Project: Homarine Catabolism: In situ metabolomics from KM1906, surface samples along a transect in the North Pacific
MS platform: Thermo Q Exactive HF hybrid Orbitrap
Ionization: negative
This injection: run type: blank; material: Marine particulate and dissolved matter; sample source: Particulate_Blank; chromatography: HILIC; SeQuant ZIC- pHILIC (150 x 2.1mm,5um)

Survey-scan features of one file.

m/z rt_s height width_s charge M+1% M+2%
111.055 733 9.6e4 4 - - -
146.035 733 9.2e4 5 - - -
108.019 733 7.4e4 11 - - -
99.019 733 5.9e4 5 - - -
187.097 733 5.3e4 25 - - -
94.029 733 5.0e4 14 - - -
300.924 733 4.6e4 29 - - -
151.039 733 4.0e4 10 - - -
118.040 734 3.2e5 5 - - -
121.051 734 3.1e5 9 - - -
159.067 734 2.9e5 5 - - -
136.051 734 2.9e5 5 - - -
157.051 734 2.8e5 4 - - -
150.066 734 2.4e5 4 - - -
82.029 734 2.4e5 5 - - -
134.035 734 2.4e5 5 - - -
122.035 734 2.3e5 7 - - -
186.078 734 2.1e5 4 - - -
133.051 734 2.1e5 13 - - -
123.055 734 1.9e5 5 - - -
90.009 734 1.8e5 7 - - -
189.078 734 1.5e5 4 - - -
144.056 734 1.2e5 8 - - -
96.056 734 1.2e5 3 - - -
172.062 734 1.1e5 5 - - -
146.071 734 1.1e5 10 - - -
119.024 734 1.1e5 7 - - -
198.078 734 1.1e5 8 - - -
149.046 734 1.0e5 13 - - -
89.013 734 1.0e5 8 - - -
202.073 734 1.0e5 5 - - -
160.051 734 9.1e4 7 - - -
173.082 734 8.8e4 11 - - -
201.078 734 8.6e4 4 - - -
173.046 734 7.9e4 9 - - -
183.067 734 6.1e4 5 - - -
164.082 734 4.3e4 7 - - -
134.984 735 5.7e4 15 - - -
230.967 735 4.7e4 22 - - -
227.269 736 8.4e4 16 - - -
